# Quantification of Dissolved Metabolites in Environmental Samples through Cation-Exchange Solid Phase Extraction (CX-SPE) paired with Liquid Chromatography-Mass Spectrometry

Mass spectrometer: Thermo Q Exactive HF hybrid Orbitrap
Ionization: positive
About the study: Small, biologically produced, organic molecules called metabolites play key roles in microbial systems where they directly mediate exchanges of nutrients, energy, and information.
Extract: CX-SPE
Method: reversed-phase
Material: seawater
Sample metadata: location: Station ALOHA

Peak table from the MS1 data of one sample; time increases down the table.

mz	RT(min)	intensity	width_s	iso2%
170.096	0.72	2.0e5	12	-
438.947	0.72	1.8e5	2	-
518.855	0.72	1.7e5	1	-
185.067	0.72	1.6e5	3	-
201.918	0.72	1.5e5	2	-
236.944	0.72	1.5e5	1	-
231.043	0.72	1.4e5	2	-
337.153	0.72	1.4e5	2	-
305.903	0.72	1.3e5	2	-
119.961	0.72	1.2e5	6	-
172.152	0.72	1.1e5	2	-
198.165	0.72	1.1e5	2	-
179.012	0.72	1.0e5	3	-
210.074	0.72	9.9e4	4	-
354.059	0.72	9.9e4	2	-
152.046	0.72	9.6e4	3	-
129.091	0.72	9.4e4	4	-
170.042	0.72	9.2e4	2	-
296.134	0.72	9.0e4	3	-
226.971	0.73	5.2e5	2	-
136.022	0.73	5.2e5	13	-
115.087	0.73	3.4e5	2	-
91.055	0.73	2.8e5	8	-
535.146	0.73	2.7e5	2	-
511.855	0.73	2.5e5	2	-
416.965	0.73	2.2e5	2	-
175.071	0.73	2.1e5	4	-
230.085	0.73	1.9e5	27	-
215.955	0.73	1.8e5	2	-
246.007	0.73	1.8e5	3	-
176.103	0.73	1.7e5	3	-
267.989	0.73	1.7e5	2	-
254.009	0.73	1.6e5	3	-
171.113	0.73	1.6e5	3	-
219.098	0.73	1.4e5	6	-
349.882	0.73	1.3e5	1	-
142.996	0.73	1.3e5	74	-
326.918	0.73	1.0e5	1	-
139.112	0.73	1.0e5	11	-
430.944	0.73	9.9e4	2	-
266.124	0.73	9.9e4	2	-
364.874	0.73	8.4e4	1	-
119.069	0.73	4.7e5	4	-
163.962	0.73	4.6e5	2	-
338.989	0.73	4.4e5	2	-
501.944	0.73	4.4e5	2	-
506.900	0.73	3.4e5	2	-
162.076	0.73	3.2e5	4	-
143.082	0.73	3.1e5	4	-
176.067	0.73	2.6e5	3	-
305.932	0.73	1.9e5	3	-
233.113	0.73	1.5e5	6	-
530.190	0.73	1.4e5	2	-
161.056	0.73	1.4e5	4	-
232.093	0.73	1.3e5	5	-
205.082	0.73	1.3e5	6	-
144.138	0.73	1.2e5	16	-
192.087	0.73	1.2e5	4	-
144.066	0.73	1.2e5	7	-
186.185	0.73	1.1e5	11	-
125.096	0.73	1.1e5	9	-
280.139	0.73	9.6e4	2	-
249.108	0.73	9.2e4	2	-
412.009	0.73	8.9e4	2	-
160.987	0.74	4.4e5	6	-
114.067	0.74	3.2e5	5	-
113.035	0.74	3.2e5	4	-
190.107	0.74	3.1e5	6	-
496.989	0.74	2.6e5	2	-
176.034	0.74	2.4e5	3	-
292.117	0.74	2.2e5	2	-
285.119	0.74	1.9e5	4	-
383.909	0.74	1.8e5	2	-
152.141	0.74	1.7e5	2	-
261.108	0.74	1.6e5	4	-
289.158	0.74	1.5e5	2	-
334.033	0.74	1.3e5	2	-
158.056	0.74	1.2e5	2	-
201.087	0.74	2.5e5	6	-
204.087	0.74	1.8e5	4	-
303.007	0.74	1.6e5	3	-
307.150	0.74	1.6e5	5	-
133.052	0.74	1.3e5	3	-
202.082	0.74	1.2e5	4	-
177.087	0.74	1.1e5	4	-
128.057	0.74	1.1e5	2	-
116.052	0.74	1.1e5	2	-
255.077	0.74	1.0e5	2	-
310.150	0.74	1.0e5	3	-
242.113	0.74	9.6e4	2	-
174.087	0.74	9.3e4	4	-
137.060	0.74	9.3e4	4	-
169.122	0.74	9.3e4	3	-
235.129	0.74	8.1e4	2	-
179.074	0.75	5.5e5	4	-
125.130	0.75	5.1e5	3	-
173.092	0.75	4.1e5	6	-
208.118	0.75	3.3e5	5	-
232.027	0.75	3.0e5	4	-
98.089	0.75	2.3e5	2	-
142.004	0.75	1.9e5	132	-
250.129	0.75	1.8e5	6	-
111.081	0.75	1.6e5	7	-
244.093	0.75	1.6e5	5	-
160.060	0.75	1.5e5	4	-
259.093	0.75	1.4e5	5	-
277.139	0.75	1.4e5	6	-
195.994	0.75	1.2e5	11	-
271.104	0.75	1.1e5	2	-
260.124	0.75	1.1e5	3	-
178.998	0.75	1.0e5	3	-
199.071	0.75	9.9e4	8	-
198.076	0.75	9.7e4	3	-
246.003	0.75	9.1e4	2	-
136.076	0.75	8.3e4	2	-
185.056	0.75	8.2e4	4	-
260.088	0.75	8.1e4	3	-
192.123	0.75	2.6e5	6	-
187.006	0.75	2.6e5	4	-
132.066	0.75	2.5e5	6	-
222.504	0.75	2.5e5	12	-
196.061	0.75	2.4e5	5	-
231.098	0.75	1.9e5	4	-
189.087	0.75	1.8e5	5	-
215.102	0.75	1.7e5	4	-
258.109	0.75	1.6e5	6	-
170.081	0.75	1.5e5	5	-
202.014	0.75	1.5e5	6	-
145.061	0.75	1.4e5	5	-
217.572	0.75	1.3e5	3	-
131.056	0.75	1.2e5	2	-
110.522	0.75	1.2e5	3	-
285.108	0.75	1.1e5	3	-
159.055	0.75	1.1e5	8	-
227.103	0.75	1.0e5	3	-
270.109	0.75	1.0e5	4	-
219.134	0.75	9.8e4	7	-
214.017	0.75	9.1e4	2	-
304.150	0.75	9.0e4	4	-
238.965	0.76	4.7e5	4	-
204.033	0.76	4.2e5	3	-
213.123	0.76	4.0e5	2	-
272.022	0.76	3.5e5	1	-
176.092	0.76	3.5e5	6	-
159.030	0.76	3.4e5	180	-
247.129	0.76	2.8e5	5	-
202.107	0.76	2.8e5	5	-
245.113	0.76	2.6e5	4	-
277.953	0.76	2.5e5	4	-
218.102	0.76	2.2e5	3	-
157.061	0.76	2.1e5	4	-
174.112	0.76	1.9e5	6	-
304.104	0.76	1.8e5	2	-
174.076	0.76	1.7e5	4	-
168.066	0.76	1.6e5	6	-
187.071	0.76	1.5e5	6	-
257.113	0.76	1.4e5	6	-
210.076	0.76	1.4e5	5	-
200.092	0.76	1.3e5	6	-
180.380	0.76	1.2e5	4	-
289.139	0.76	1.2e5	4	-
288.119	0.76	1.2e5	3	-
186.076	0.76	1.1e5	5	-
181.646	0.76	1.1e5	4	-
255.098	0.76	1.1e5	5	-
112.040	0.76	1.1e5	6	-
211.071	0.76	1.0e5	6	-
200.103	0.76	9.8e4	3	-
230.114	0.76	9.8e4	6	-
243.109	0.76	9.7e4	6	-
213.925	0.76	9.5e4	5	-
248.113	0.76	8.5e4	4	-
303.118	0.76	8.1e4	2	-
93.022	0.76	4.9e5	8	-
204.123	0.76	4.2e5	5	-
213.976	0.76	3.1e5	2	-
220.954	0.76	3.1e5	4	-
119.992	0.76	2.9e5	4	-
179.005	0.76	2.7e5	3	-
165.988	0.76	2.4e5	3	-
231.134	0.76	2.3e5	3	-
243.098	0.76	2.3e5	5	-
175.108	0.76	2.3e5	8	-
138.137	0.76	2.2e5	4	-
239.095	0.76	2.2e5	3	-
220.118	0.76	2.0e5	4	-
122.547	0.76	1.8e5	8	-
255.021	0.76	1.7e5	4	-
93.138	0.76	1.7e5	3	-
134.045	0.76	1.6e5	5	-
171.076	0.76	1.6e5	6	-
275.124	0.76	1.6e5	5	-
172.097	0.76	1.5e5	5	-
195.077	0.76	1.5e5	5	-
213.087	0.76	1.4e5	3	-
264.167	0.76	1.3e5	2	-
273.108	0.76	1.3e5	6	-
269.169	0.76	1.3e5	2	-
284.124	0.76	1.2e5	3	-
274.103	0.76	1.2e5	5	-
246.108	0.76	1.2e5	5	-
324.165	0.76	1.2e5	4	-
301.103	0.76	1.2e5	2	-
112.018	0.76	1.1e5	9	-
228.098	0.76	1.1e5	5	-
230.077	0.76	9.5e4	4	-
258.153	0.76	9.4e4	2	-
260.113	0.76	9.2e4	6	-
165.983	0.76	9.1e4	4	-
246.097	0.76	9.0e4	3	-
134.081	0.77	5.1e5	3	-
172.956	0.77	3.8e5	10	-
146.118	0.77	3.4e5	3	-
279.040	0.77	3.0e5	3	-
104.107	0.77	3.0e5	2	-
133.097	0.77	2.6e5	2	-
187.108	0.77	2.5e5	4	-
165.994	0.77	1.9e5	7	-
210.019	0.77	1.9e5	6	-
140.071	0.77	1.8e5	3	-
225.087	0.77	1.8e5	2	-
222.134	0.77	1.7e5	4	-
274.140	0.77	1.5e5	5	-
274.148	0.77	1.3e5	2	-
189.123	0.77	1.3e5	4	-
125.060	0.77	1.1e5	3	-
158.045	0.77	1.0e5	2	-
290.012	0.77	1.0e5	3	-
287.124	0.77	9.6e4	7	-
145.986	0.77	9.4e4	6	-
115.948	0.77	9.4e4	3	-
179.064	0.77	8.5e4	11	-
152.071	0.77	5.4e5	7	-
110.060	0.77	3.3e5	4	-
111.021	0.77	3.3e5	6	-
100.937	0.77	2.8e5	3	-
185.092	0.77	2.4e5	5	-
246.134	0.77	2.3e5	3	-
115.051	0.77	1.8e5	4	-
272.124	0.77	1.6e5	3	-
186.087	0.77	1.6e5	5	-
170.117	0.77	1.4e5	5	-
163.108	0.77	1.4e5	5	-
252.971	0.77	1.3e5	3	-
172.072	0.77	1.3e5	4	-
244.129	0.77	1.1e5	6	-
230.102	0.77	1.1e5	6	-
187.003	0.77	9.3e4	8	-
199.108	0.77	8.9e4	6	-
137.971	0.77	8.5e4	4	-
130.008	0.78	5.5e5	9	-
112.076	0.78	2.3e5	4	-
222.502	0.78	2.3e5	3	-
189.980	0.78	1.9e5	6	-
136.018	0.78	1.9e5	2	-
174.953	0.78	1.8e5	7	-
123.965	0.78	1.7e5	7	-
274.038	0.78	1.7e5	3	-
167.998	0.78	1.6e5	6	-
147.047	0.78	1.6e5	4	-
199.029	0.78	1.4e5	8	-
152.995	0.78	1.4e5	7	-
114.027	0.78	1.3e5	2	-
259.129	0.78	1.2e5	7	-
142.034	0.78	1.1e5	2	-
192.976	0.78	9.5e4	7	-
261.145	0.78	8.7e4	3	-
268.146	0.78	3.5e5	3	-
148.019	0.78	3.3e5	8	-
102.013	0.78	3.2e5	8	-
102.536	0.78	2.4e5	7	-
112.051	0.78	2.3e5	5	-
167.005	0.78	2.3e5	3	-
156.102	0.78	2.1e5	4	-
147.031	0.78	2.1e5	9	-
154.061	0.78	1.9e5	2	-
103.956	0.78	1.6e5	7	-
139.988	0.78	1.6e5	10	-
110.522	0.78	1.5e5	2	-
186.112	0.78	1.4e5	6	-
223.015	0.78	1.2e5	5	-
170.973	0.78	1.1e5	8	-
176.128	0.78	1.1e5	6	-
196.097	0.78	1.0e5	5	-
184.060	0.78	9.6e4	3	-
102.055	0.79	5.2e5	5	-
193.989	0.79	4.1e5	9	-
121.966	0.79	3.3e5	13	-
277.061	0.79	2.4e5	2	-
212.063	0.79	1.8e5	2	-
171.035	0.79	1.4e5	9	-
115.964	0.79	1.4e5	8	-
516.011	0.79	1.3e5	2	-
131.930	0.79	1.1e5	8	-
194.081	0.79	1.0e5	6	-
169.097	0.79	9.5e4	2	-
111.039	0.79	4.4e5	8	-
98.060	0.79	2.0e5	6	-
104.035	0.79	1.3e5	4	-
132.004	0.79	1.3e5	11	-
153.055	0.79	1.2e5	39	-
125.002	0.79	8.3e4	8	-
129.052	0.80	4.5e5	7	-
123.041	0.80	3.3e5	10	-
130.050	0.80	2.9e5	4	-
163.133	0.80	1.9e5	44	-
229.118	0.80	1.6e5	6	-
549.036	0.80	1.2e5	2	-
156.984	0.80	1.1e5	7	-
105.021	0.80	1.0e5	4	-
531.976	0.80	9.8e4	2	-
104.031	0.80	8.4e4	5	-
100.040	0.81	3.0e5	7	-
218.984	0.81	2.5e5	8	-
224.504	0.81	2.1e5	4	-
493.122	0.81	1.6e5	3	-
276.971	0.81	1.2e5	3	-
437.008	0.81	1.1e5	3	-
104.046	0.81	1.1e5	3	-
391.003	0.81	9.3e4	3	-
229.043	0.81	8.6e4	3	-
123.117	0.81	8.5e4	7	-
118.069	0.81	8.3e4	3	-
406.975	0.81	8.0e4	2	-
705.104	0.81	4.9e5	2	-
432.029	0.81	4.6e5	3	-
176.001	0.81	3.9e5	2	-
215.087	0.81	3.0e5	179	-
397.020	0.81	1.9e5	3	-
153.074	0.81	1.8e5	3	-
372.029	0.81	1.6e5	2	-
245.018	0.81	1.4e5	4	-
442.952	0.81	8.3e4	3	-
171.993	0.82	2.9e5	9	-
166.086	0.82	2.2e5	3	-
99.532	0.82	2.0e5	8	-
103.087	0.82	1.8e5	4	-
223.988	0.82	1.5e5	11	-
208.039	0.82	1.4e5	10	-
302.546	0.82	1.2e5	4	-
409.013	0.82	1.1e5	3	-
214.016	0.82	1.0e5	2	-
155.993	0.82	8.4e4	4	-
196.048	0.82	1.9e5	8	-
473.005	0.82	1.7e5	4	-
169.977	0.82	1.4e5	6	-
110.522	0.82	1.3e5	1	-
118.050	0.82	1.1e5	3	-
127.076	0.82	9.8e4	6	-
213.277	0.82	8.4e4	3	-
199.988	0.83	3.8e5	7	-
148.977	0.83	2.4e5	8	-
177.958	0.83	1.1e5	7	-
124.039	0.83	2.7e5	5	-
185.023	0.83	1.6e5	7	-
162.007	0.83	1.4e5	7	-
158.118	0.83	1.4e5	6	-
128.951	0.84	3.5e5	7	-
173.030	0.84	2.4e5	10	-
186.956	0.84	2.9e5	7	-
202.017	0.84	1.9e5	2	-
139.073	0.84	1.3e5	3	-
124.097	0.84	9.2e4	5	-
218.975	0.85	3.8e5	9	-
160.023	0.85	2.0e5	178	-
157.083	0.85	1.5e5	3	-
139.982	0.85	1.2e5	7	-
110.522	0.85	1.2e5	2	-
260.001	0.85	1.1e5	9	-
236.985	0.85	1.1e5	8	-
195.000	0.85	1.1e5	6	-
122.097	0.85	9.1e4	6	-
155.994	0.85	8.9e4	2	-
140.068	0.85	3.6e5	6	-
278.027	0.85	3.0e5	8	-
176.972	0.85	2.9e5	7	-
184.540	0.85	1.2e5	8	-
141.161	0.85	1.1e5	4	-
109.023	0.85	1.0e5	7	-
137.988	0.85	9.4e4	8	-
195.968	0.86	2.0e5	10	-
129.979	0.86	1.2e5	8	-
213.925	0.86	1.2e5	5	-
234.947	0.86	8.8e4	7	-
91.028	0.86	8.2e4	5	-
116.107	0.86	4.5e5	7	-
339.069	0.86	2.0e5	8	-
126.990	0.86	1.2e5	8	-
110.522	0.86	1.1e5	2	-
107.071	0.86	9.6e4	6	-
188.563	0.87	1.7e5	6	-
168.016	0.87	1.7e5	9	-
114.972	0.87	1.3e5	7	-
184.986	0.87	1.1e5	8	-
191.023	0.87	1.1e5	7	-
149.035	0.87	8.3e4	6	-
140.068	0.87	5.9e5	2	-
304.129	0.87	2.5e5	2	-
98.072	0.87	2.1e5	2	-
237.151	0.87	2.1e5	2	-
